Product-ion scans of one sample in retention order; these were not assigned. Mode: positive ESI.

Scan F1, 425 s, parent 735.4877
(109.0661 5%) | (230.9047 3%) | (385.1917 4%) | (475.2921 3%) | (520.7275 3%) | (590.5518 3%) | (593.2595 4%) | (689.1180 6%)
(733.5269 5%) | (735.4897 100%)

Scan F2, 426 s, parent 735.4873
(91.0542 3%) | (109.0917 3%) | (159.1389 4%) | (314.1549 4%) | (445.8914 4%) | (486.1163 4%) | (589.5702 3%) | (640.2717 3%)
(731.5235 4%) | (735.4856 100%)

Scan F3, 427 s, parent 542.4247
(99.0828 90%) | (101.0929 33%) | (117.0854 33%) | (175.1330 100%) | (357.0815 60%) | (375.9296 34%) | (409.3109 50%) | (526.4133 59%)
(539.3156 44%) | (542.4296 74%)

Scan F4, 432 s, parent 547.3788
(113.9617 82%) | (177.0523 79%) | (265.0789 91%) | (299.0653 100%) | (304.9367 65%) | (324.9596 100%) | (367.1594 71%) | (454.9173 85%)
(545.0871 74%) | (545.3721 85%)

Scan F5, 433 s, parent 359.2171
(205.0135 6%) | (217.1542 11%) | (255.2305 5%) | (277.1877 14%) | (324.2184 7%) | (339.2874 11%) | (357.2555 6%) | (359.2221 100%)

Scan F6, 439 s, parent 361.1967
(81.0543 9%) | (188.1028 7%) | (245.0871 8%) | (252.9423 7%) | (273.1006 8%) | (285.9181 8%) | (326.7813 10%) | (337.4022 9%)
(348.2717 7%) | (361.1982 100%)

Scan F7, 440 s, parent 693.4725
(226.0572 5%) | (232.9977 5%) | (258.0516 7%) | (423.3205 5%) | (468.9980 5%) | (489.9899 5%) | (575.0287 6%) | (691.4537 17%)
(691.5046 9%) | (693.4697 100%)

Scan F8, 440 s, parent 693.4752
(169.1081 5%) | (417.1309 5%) | (422.8947 3%) | (533.9318 3%) | (595.7433 3%) | (611.8972 3%) | (613.1807 3%) | (691.0199 3%)
(691.4665 13%) | (693.4760 100%)

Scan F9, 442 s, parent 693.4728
(175.1330 7%) | (327.2119 6%) | (459.2721 7%) | (490.0010 6%) | (498.4610 6%) | (586.5176 7%) | (629.0742 7%) | (691.4039 9%)
(691.4464 9%) | (693.4818 100%)

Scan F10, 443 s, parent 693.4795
(123.1265 6%) | (176.1335 5%) | (233.1040 7%) | (355.8506 6%) | (500.1174 6%) | (532.7084 7%) | (648.9136 9%) | (672.4414 8%)
(691.4826 15%) | (693.4752 100%)

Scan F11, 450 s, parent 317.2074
(153.0673 11%) | (187.0313 5%) | (225.0503 6%) | (240.9840 6%) | (269.1423 5%) | (280.9698 6%) | (283.0915 9%) | (290.1165 5%)
(317.2050 100%)

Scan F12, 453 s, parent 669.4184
(165.0869 1%) | (199.0921 1%) | (215.0899 1%) | (243.1201 2%) | (287.1432 1%) | (331.1741 1%) | (419.2348 1%) | (597.3284 1%)
(666.4648 1%) | (669.4180 100%)

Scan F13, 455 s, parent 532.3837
(89.0522 21%) | (177.1231 19%) | (260.2071 17%) | (277.2201 20%) | (386.1591 17%) | (403.2049 19%) | (403.2386 16%) | (515.3602 25%)
(516.3666 35%) | (532.3910 100%)

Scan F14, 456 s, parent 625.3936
(145.1203 8%) | (255.0217 8%) | (277.2075 10%) | (372.8953 8%) | (437.1945 9%) | (479.0401 11%) | (509.0364 8%) | (538.8073 16%)
(622.0256 9%) | (625.3932 100%)

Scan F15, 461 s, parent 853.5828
(401.1588 5%) | (421.2257 4%) | (432.9901 5%) | (540.7169 5%) | (626.4664 5%) | (705.3887 4%) | (732.3903 4%) | (807.9946 6%)
(809.0092 8%) | (853.5849 100%)

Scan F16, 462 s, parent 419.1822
(117.0899 11%) | (153.1121 16%) | (176.1362 14%) | (204.1526 24%) | (357.8321 11%) | (381.6943 11%) | (385.2268 15%) | (397.2897 12%)
(416.3058 16%) | (419.1820 100%)

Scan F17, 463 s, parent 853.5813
(97.0637 2%) | (371.1761 3%) | (389.2465 7%) | (475.9795 3%) | (487.1408 3%) | (505.3929 3%) | (523.9541 3%) | (665.0573 3%)
(838.1426 4%) | (853.5860 100%)

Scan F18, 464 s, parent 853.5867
(175.1358 3%) | (218.0430 3%) | (331.2525 3%) | (378.1945 3%) | (390.2517 4%) | (490.1142 3%) | (603.3990 3%) | (808.0086 11%)
(849.6401 3%) | (853.5916 100%)

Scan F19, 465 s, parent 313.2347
(81.0287 100%) | (139.0703 71%) | (153.0833 35%) | (169.1204 23%) | (203.0551 16%) | (220.1087 18%) | (223.0586 16%) | (236.0853 18%)
(249.0822 19%) | (255.1981 16%)

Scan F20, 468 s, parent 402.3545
(97.0287 8%) | (261.1161 8%) | (273.1768 11%) | (283.2629 100%) | (284.2648 16%) | (313.8367 9%) | (331.6689 10%) | (361.2314 9%)
(362.2362 8%) | (402.3561 79%)

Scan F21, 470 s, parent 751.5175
(223.0403 5%) | (243.0925 6%) | (315.9673 5%) | (345.2166 6%) | (382.8027 10%) | (438.8031 5%) | (500.1134 6%) | (680.4749 5%)
(749.5137 10%) | (751.5174 100%)

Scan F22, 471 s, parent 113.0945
(90.9519 14%) | (95.0840 31%) | (99.9370 10%) | (113.0950 100%)

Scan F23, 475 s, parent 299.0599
(154.9414 10%) | (207.0099 13%) | (211.1086 11%) | (225.0412 10%) | (265.0215 17%) | (267.0009 22%) | (281.0532 29%) | (283.0268 30%)
(284.9380 11%) | (299.0591 100%)

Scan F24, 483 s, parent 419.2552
(155.0079 28%) | (183.0396 100%) | (184.0404 12%) | (230.2503 9%) | (327.1920 10%) | (332.9721 9%) | (337.2613 10%) | (385.0660 10%)
(388.2587 9%) | (419.2569 35%)

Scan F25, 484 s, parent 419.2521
(123.1207 16%) | (133.0850 14%) | (155.0087 12%) | (183.0404 100%) | (237.2168 23%) | (247.2019 11%) | (251.1786 11%) | (287.1930 12%)
(331.9762 12%) | (385.0789 14%)

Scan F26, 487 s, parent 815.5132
(90.0564 4%) | (128.1519 5%) | (133.0788 5%) | (216.0993 9%) | (269.1246 6%) | (347.1667 5%) | (367.1791 5%) | (592.4669 5%)
(811.5406 5%) | (815.5135 100%)

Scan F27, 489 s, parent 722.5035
(81.0368 44%) | (111.0811 43%) | (133.0826 44%) | (147.0726 43%) | (213.0067 44%) | (247.2038 59%) | (641.3594 49%) | (684.4232 38%)
(705.4880 53%) | (722.4954 100%)

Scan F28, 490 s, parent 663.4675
(89.0582 4%) | (133.0836 4%) | (177.1074 3%) | (334.8537 4%) | (337.2634 4%) | (467.7271 4%) | (511.3384 4%) | (659.5283 6%)
(661.4636 5%) | (663.4675 100%)

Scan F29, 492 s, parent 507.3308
(116.0060 8%) | (167.1406 11%) | (222.0153 10%) | (246.1144 11%) | (258.8743 8%) | (284.8460 9%) | (421.2115 9%) | (444.0471 9%)
(451.1983 9%) | (507.3346 100%)

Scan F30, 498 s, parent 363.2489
(91.0394 11%) | (117.0931 12%) | (193.0742 11%) | (230.0065 14%) | (264.1756 11%) | (293.1347 15%) | (293.8923 12%) | (330.9998 13%)
(353.2682 12%) | (363.2471 100%)

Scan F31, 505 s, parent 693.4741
(90.0609 8%) | (325.8108 12%) | (337.9935 8%) | (355.0619 8%) | (381.0412 13%) | (459.2260 11%) | (624.2551 11%) | (691.3618 9%)
(691.4131 11%) | (693.4772 100%)

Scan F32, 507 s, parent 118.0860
(118.0857 100%)

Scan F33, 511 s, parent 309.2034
(80.9468 8%) | (136.9294 9%) | (212.1454 8%) | (218.7456 11%) | (222.9610 8%) | (240.1093 9%) | (243.0805 8%) | (260.9066 9%)
(265.9141 11%) | (309.2023 100%)

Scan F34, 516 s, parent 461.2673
(148.9959 12%) | (175.1292 11%) | (183.0416 13%) | (244.1611 6%) | (268.8919 6%) | (284.9276 8%) | (321.2347 6%) | (349.2598 8%)
(458.2589 7%) | (461.2633 100%)

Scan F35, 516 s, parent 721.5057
(176.1333 8%) | (197.0433 8%) | (215.0752 9%) | (249.1877 9%) | (401.9934 7%) | (450.0185 6%) | (533.2270 7%) | (718.3811 7%)
(719.4713 9%) | (721.5146 100%)

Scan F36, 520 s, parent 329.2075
(117.0896 14%) | (145.0512 11%) | (183.0416 31%) | (222.0044 11%) | (251.1546 14%) | (261.9178 11%) | (305.9325 11%) | (313.2368 14%)
(321.9177 12%) | (329.2074 100%)

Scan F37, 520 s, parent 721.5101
(133.1059 5%) | (182.9066 6%) | (187.1263 6%) | (383.3147 6%) | (409.0737 5%) | (590.7603 6%) | (593.1547 6%) | (598.9393 6%)
(718.5225 6%) | (721.5070 100%)

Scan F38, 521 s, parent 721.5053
(251.1171 6%) | (351.0193 9%) | (482.2079 5%) | (498.1235 6%) | (498.2445 6%) | (498.3774 6%) | (523.0173 6%) | (531.9380 8%)
(620.0820 6%) | (721.5089 100%)

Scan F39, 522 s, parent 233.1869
(140.9955 7%) | (185.9995 6%) | (186.9913 6%) | (195.0664 8%) | (195.1376 11%) | (212.1469 12%) | (215.1235 7%) | (217.1524 8%)
(226.9537 7%) | (233.1872 100%)

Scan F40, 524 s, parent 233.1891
(99.1171 10%) | (140.9965 9%) | (150.0623 15%) | (161.0877 16%) | (192.9420 10%) | (199.1555 14%) | (209.0698 11%) | (209.8680 12%)
(213.1454 12%) | (233.1914 100%)

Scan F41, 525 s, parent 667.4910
(74.9309 5%) | (345.2381 100%) | (346.2405 19%)

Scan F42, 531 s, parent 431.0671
(105.0683 12%) | (245.0347 16%) | (296.0322 13%) | (311.2958 100%) | (312.3024 18%) | (344.9792 65%) | (389.2685 12%) | (415.0391 50%)
(416.0324 36%) | (429.2184 13%)

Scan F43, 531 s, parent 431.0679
(91.0559 14%) | (189.1501 14%) | (244.0261 13%) | (311.2932 36%) | (328.9606 22%) | (344.9761 40%) | (345.9715 17%) | (415.0364 100%)
(416.0382 37%) | (417.0385 30%)

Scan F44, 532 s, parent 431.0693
(311.2984 51%) | (312.2996 35%) | (314.9335 19%) | (326.9510 18%) | (344.9749 87%) | (345.9793 24%) | (415.0320 100%) | (416.0403 21%)
(417.0308 32%) | (418.0396 13%)

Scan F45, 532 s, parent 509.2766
(146.1090 66%) | (169.0325 93%) | (221.1462 62%) | (225.0498 72%) | (251.1928 76%) | (267.1891 69%) | (297.2054 86%) | (321.1138 66%)
(394.7708 69%) | (489.3077 100%)

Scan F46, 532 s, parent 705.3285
(460.2181 11%) | (465.0472 9%) | (475.2102 10%) | (531.2692 18%) | (535.2382 24%) | (548.2383 10%) | (607.2579 10%) | (608.2596 100%)
(609.2723 34%) | (610.2670 13%)

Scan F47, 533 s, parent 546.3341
(263.0470 21%) | (265.0484 7%) | (319.1067 34%) | (375.1683 58%) | (376.1800 15%) | (431.2352 37%) | (432.2422 26%) | (487.2986 100%)
(488.2999 50%) | (510.2450 7%)

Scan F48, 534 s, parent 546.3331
(183.0861 13%) | (263.0445 48%) | (319.1084 41%) | (375.1725 100%) | (376.1696 22%) | (431.2333 38%) | (432.2367 20%) | (487.2971 53%)
(488.2938 71%) | (509.2713 23%)

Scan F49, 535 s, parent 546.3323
(201.0210 8%) | (263.0416 38%) | (264.0448 17%) | (319.1033 14%) | (375.1682 65%) | (376.1715 26%) | (431.2402 10%) | (487.2958 100%)
(488.3125 17%) | (509.2779 18%)

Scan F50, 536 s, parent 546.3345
(263.0462 26%) | (319.1064 12%) | (375.1721 52%) | (376.1646 8%) | (431.2346 33%) | (487.2989 100%) | (488.3020 41%) | (489.3129 7%)
(509.2808 25%) | (510.2674 8%)

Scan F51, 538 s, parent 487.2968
(263.0440 54%) | (281.0493 9%) | (319.1069 29%) | (320.1135 14%) | (375.1699 100%) | (376.1781 37%) | (431.2329 93%) | (432.2516 14%)
(485.2637 9%) | (487.2913 73%)

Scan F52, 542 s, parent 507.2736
(108.0835 4%) | (165.0678 3%) | (168.0344 3%) | (190.1353 6%) | (231.9456 3%) | (300.1685 3%) | (375.1722 5%) | (431.2320 5%)
(487.2900 5%) | (507.2708 100%)

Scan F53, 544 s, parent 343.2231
(173.0958 9%) | (183.0405 8%) | (231.0610 11%) | (240.8936 8%) | (287.1248 8%) | (290.9228 10%) | (299.9827 9%) | (311.2608 9%)
(337.9108 8%) | (343.2206 100%)

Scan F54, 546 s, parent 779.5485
(125.0977 4%) | (203.1074 5%) | (236.0114 4%) | (242.9724 5%) | (258.9268 4%) | (357.2159 4%) | (383.0749 4%) | (465.3028 8%)
(661.4353 4%) | (779.5471 100%)

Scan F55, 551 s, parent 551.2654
(339.1797 14%) | (359.2628 11%) | (421.2385 18%) | (435.2203 16%) | (446.2047 10%) | (449.2275 19%) | (478.2483 16%) | (533.2573 16%)
(549.2592 23%) | (551.2661 100%)

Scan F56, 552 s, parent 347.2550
(140.9575 7%) | (210.9089 6%) | (214.9264 8%) | (299.8937 9%) | (313.2003 5%) | (347.2508 100%)

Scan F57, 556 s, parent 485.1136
(177.1017 6%) | (243.0846 6%) | (283.9512 6%) | (301.0607 6%) | (362.0345 7%) | (364.1602 7%) | (368.7755 5%) | (420.8517 5%)
(474.2055 6%) | (485.1120 100%)

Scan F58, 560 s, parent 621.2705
(433.2092 8%) | (445.2000 4%) | (446.2081 4%) | (448.2091 6%) | (519.2367 6%) | (521.2609 5%) | (547.2292 7%) | (549.2480 8%)
(593.2752 12%) | (621.2702 100%)

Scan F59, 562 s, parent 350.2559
(81.0659 7%) | (85.0988 10%) | (111.0274 6%) | (112.0247 7%) | (231.1490 8%) | (239.2377 12%) | (313.2029 16%) | (313.2746 24%)
(331.2232 14%) | (350.2564 100%)

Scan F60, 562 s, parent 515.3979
(112.0264 12%) | (231.1344 17%) | (313.2001 9%) | (313.2802 8%) | (331.2166 9%) | (332.2204 7%) | (350.2580 100%) | (350.7614 43%)
(351.2580 17%) | (515.4053 8%)

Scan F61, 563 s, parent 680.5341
(350.2558 11%) | (350.7585 5%) | (353.2650 100%) | (354.2682 16%)

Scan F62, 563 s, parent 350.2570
(109.0982 10%) | (112.0238 17%) | (131.0002 14%) | (239.2335 21%) | (295.1921 17%) | (313.2071 15%) | (313.2692 22%) | (331.2102 14%)
(331.2940 11%) | (350.2544 100%)

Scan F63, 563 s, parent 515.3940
(131.0011 8%) | (231.1416 9%) | (295.1910 7%) | (313.2048 10%) | (331.2131 24%) | (350.2564 100%) | (350.7589 49%) | (351.2602 21%)
(359.2645 10%) | (387.2462 12%)

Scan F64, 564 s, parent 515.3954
(95.0833 5%) | (121.0321 7%) | (223.0465 11%) | (231.1500 5%) | (313.2074 12%) | (331.2139 11%) | (350.2585 100%) | (350.7516 17%)
(351.2559 7%) | (515.3936 9%)

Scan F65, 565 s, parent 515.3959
(96.0879 11%) | (210.0089 11%) | (231.1451 16%) | (313.2079 10%) | (350.2529 100%) | (350.7608 21%) | (351.2690 9%) | (371.2735 8%)
(387.2389 11%) | (473.1660 9%)

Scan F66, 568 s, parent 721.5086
(147.0414 11%) | (305.1454 12%) | (310.1900 8%) | (541.3660 9%) | (590.6962 10%) | (619.6677 11%) | (623.3309 9%) | (718.5716 9%)
(719.5390 8%) | (721.5099 100%)

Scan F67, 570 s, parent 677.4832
(86.0960 9%) | (186.9424 5%) | (229.0628 7%) | (323.1219 6%) | (379.2842 6%) | (520.0037 6%) | (535.8920 11%) | (587.1570 9%)
(675.1907 5%) | (677.4848 100%)

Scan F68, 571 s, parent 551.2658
(223.0934 11%) | (341.1419 13%) | (421.2549 11%) | (435.2398 13%) | (460.2281 14%) | (461.2303 12%) | (523.1981 11%) | (533.2546 35%)
(534.2501 12%) | (551.2636 100%)

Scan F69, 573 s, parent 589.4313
(218.1268 3%) | (235.8754 3%) | (251.9411 3%) | (285.0079 3%) | (288.9181 2%) | (304.8875 2%) | (307.8422 3%) | (399.9915 4%)
(561.2151 5%) | (589.4323 100%)

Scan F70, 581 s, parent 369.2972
(207.0272 8%) | (225.0449 28%) | (226.0426 11%) | (227.0250 4%) | (230.9799 5%) | (268.2620 5%) | (277.1044 5%) | (367.2088 4%)
(369.2958 100%)

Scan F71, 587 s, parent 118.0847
(76.9342 7%) | (118.0860 100%)

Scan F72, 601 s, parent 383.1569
(161.0929 16%) | (207.0307 12%) | (209.0269 15%) | (223.0594 27%) | (224.0624 11%) | (225.0425 100%) | (226.0414 25%) | (227.0235 15%)
(291.1259 31%) | (381.1289 13%)

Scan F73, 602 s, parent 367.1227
(194.9852 13%) | (202.0919 11%) | (225.0337 13%) | (267.0073 16%) | (285.0167 16%) | (299.0578 100%) | (300.0580 21%) | (301.0471 20%)
(343.6501 16%) | (365.1447 22%)

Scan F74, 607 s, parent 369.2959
(167.1045 100%) | (170.1162 13%) | (185.1023 7%) | (281.2063 16%) | (293.0547 7%) | (295.2335 7%) | (301.0555 8%) | (311.2502 16%)
(367.1471 12%) | (369.2953 15%)

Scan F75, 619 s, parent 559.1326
(223.0620 4%) | (225.0393 5%) | (225.0634 5%) | (297.0744 9%) | (303.0195 4%) | (311.2961 5%) | (373.1027 6%) | (378.2886 4%)
(437.3203 4%) | (559.1326 100%)

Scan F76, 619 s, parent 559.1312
(223.0593 8%) | (225.0422 8%) | (227.0429 7%) | (287.0084 6%) | (288.0483 4%) | (299.0614 3%) | (301.0582 5%) | (357.0635 4%)
(373.0951 12%) | (559.1302 100%)

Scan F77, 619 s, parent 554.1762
(223.0631 76%) | (225.0420 88%) | (268.9762 17%) | (285.0088 25%) | (299.0615 83%) | (300.0611 16%) | (355.0695 45%) | (356.0663 18%)
(371.1023 100%) | (372.0967 26%)

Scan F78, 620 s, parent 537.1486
(223.0629 49%) | (225.0374 46%) | (266.9974 36%) | (281.0491 32%) | (285.0096 72%) | (299.0625 59%) | (355.0678 100%) | (356.0687 44%)
(371.1009 82%) | (372.1041 38%)

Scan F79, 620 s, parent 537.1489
(223.0628 67%) | (225.0432 67%) | (266.9986 24%) | (285.0106 60%) | (299.0591 45%) | (355.0668 91%) | (356.0681 34%) | (371.1011 100%)
(372.0977 27%) | (373.0978 26%)

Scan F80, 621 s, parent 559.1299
(223.0589 3%) | (225.0465 2%) | (299.0598 1%) | (300.0648 1%) | (357.0642 1%) | (371.0961 3%) | (372.1048 3%) | (373.0981 5%)
(374.0990 2%) | (559.1298 100%)

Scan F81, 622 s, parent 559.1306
(223.0687 4%) | (251.1771 2%) | (268.9972 2%) | (299.0702 2%) | (339.2134 2%) | (357.0638 4%) | (358.0540 2%) | (371.1109 2%)
(373.0940 4%) | (559.1327 100%)

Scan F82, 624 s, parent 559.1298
(80.9484 5%) | (155.0697 6%) | (165.1245 7%) | (214.1394 8%) | (223.0550 5%) | (342.2463 10%) | (457.1635 10%) | (541.4172 5%)
(543.8876 7%) | (559.1312 100%)

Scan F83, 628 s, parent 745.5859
(267.2717 7%) | (341.3051 13%) | (381.2955 33%) | (382.3024 100%) | (383.2505 7%) | (383.3008 51%) | (384.3036 12%) | (385.3083 7%)
(387.2729 34%) | (388.2728 10%)

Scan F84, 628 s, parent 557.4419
(158.9652 13%) | (254.1658 24%) | (285.0149 13%) | (313.2878 15%) | (341.2363 33%) | (359.2320 21%) | (367.1801 14%) | (378.2874 100%)
(378.7875 38%) | (554.3985 14%)

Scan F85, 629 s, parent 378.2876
(112.0286 55%) | (184.9764 65%) | (223.0509 47%) | (245.1670 100%) | (267.2657 78%) | (323.2343 63%) | (341.2764 63%) | (342.3123 47%)
(344.3188 49%) | (376.2051 65%)

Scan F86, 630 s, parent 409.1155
(207.0265 5%) | (222.0561 8%) | (223.0936 3%) | (251.1187 3%) | (287.0256 5%) | (289.1640 4%) | (297.8330 4%) | (346.1229 3%)
(409.1122 100%)

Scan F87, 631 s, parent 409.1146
(162.9109 7%) | (177.0553 10%) | (222.0440 8%) | (240.1343 6%) | (281.0676 6%) | (365.9196 8%) | (372.0402 5%) | (387.2761 6%)
(396.8703 5%) | (409.1118 100%)

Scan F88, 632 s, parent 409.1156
(87.9781 7%) | (174.9093 8%) | (210.0108 9%) | (225.0598 5%) | (233.2092 15%) | (292.0870 11%) | (370.2868 13%) | (372.7419 8%)
(409.1130 100%)

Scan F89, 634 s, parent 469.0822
(87.9760 8%) | (215.1037 6%) | (228.0497 7%) | (284.0479 12%) | (357.1643 10%) | (364.2236 8%) | (431.0923 9%) | (460.1782 11%)
(466.3165 7%) | (469.0806 100%)

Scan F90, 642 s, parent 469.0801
(151.0435 5%) | (184.8808 5%) | (299.0533 6%) | (359.0349 6%) | (366.2176 7%) | (424.2391 10%) | (431.2972 7%) | (443.8010 7%)
(444.1325 7%) | (469.0833 100%)

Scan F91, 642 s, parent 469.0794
(187.9617 8%) | (223.0938 12%) | (225.0476 11%) | (284.1080 14%) | (297.7950 11%) | (299.0665 11%) | (350.0422 12%) | (426.9110 9%)
(466.2796 14%) | (469.0810 100%)

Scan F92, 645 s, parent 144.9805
(121.9647 100%) | (131.9616 24%) | (144.9796 24%)

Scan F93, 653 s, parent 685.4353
(101.0704 7%) | (115.0693 7%) | (149.1243 7%) | (223.0830 8%) | (353.2831 8%) | (558.4330 8%) | (608.3926 7%) | (609.3988 13%)
(664.4755 7%) | (685.4421 100%)

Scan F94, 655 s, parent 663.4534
(327.0773 49%) | (383.1310 20%) | (384.1454 17%) | (439.1985 79%) | (495.2669 42%) | (551.3345 18%) | (552.3392 15%) | (607.3933 46%)
(608.3967 57%) | (663.4608 100%)

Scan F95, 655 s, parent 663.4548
(117.0894 8%) | (200.9672 9%) | (406.9943 8%) | (439.2122 17%) | (495.2621 30%) | (496.2720 15%) | (551.3217 23%) | (607.3957 45%)
(608.3968 23%) | (663.4584 100%)

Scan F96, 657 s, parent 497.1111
(168.0389 9%) | (173.1506 7%) | (233.0343 6%) | (267.0294 8%) | (297.0890 9%) | (312.9054 6%) | (363.2513 7%) | (494.9763 8%)
(495.3619 7%) | (497.1089 100%)

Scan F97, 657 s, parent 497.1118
(168.0309 5%) | (170.2026 4%) | (249.9280 4%) | (351.9989 6%) | (361.0256 4%) | (390.1151 4%) | (431.0924 6%) | (468.8796 6%)
(495.3506 12%) | (497.1118 100%)

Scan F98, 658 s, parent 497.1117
(119.1069 5%) | (168.0344 9%) | (195.0660 8%) | (285.0075 7%) | (331.1995 5%) | (392.1253 6%) | (440.2486 6%) | (448.7251 7%)
(454.4884 8%) | (497.1094 100%)

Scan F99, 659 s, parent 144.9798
(121.9642 100%) | (131.9616 13%) | (144.9809 21%)

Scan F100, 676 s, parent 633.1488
(223.0618 5%) | (225.0379 4%) | (285.0145 3%) | (286.0059 2%) | (299.0582 2%) | (355.0706 3%) | (357.0700 6%) | (372.0994 4%)
(373.0970 4%) | (633.1498 100%)

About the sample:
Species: Citrus sinensis
Acquired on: maXis 4G
Preparation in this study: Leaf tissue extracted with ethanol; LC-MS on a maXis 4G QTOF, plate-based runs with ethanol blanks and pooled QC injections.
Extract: ethanol
Strain: Valencia orange
Material: leaf
Study: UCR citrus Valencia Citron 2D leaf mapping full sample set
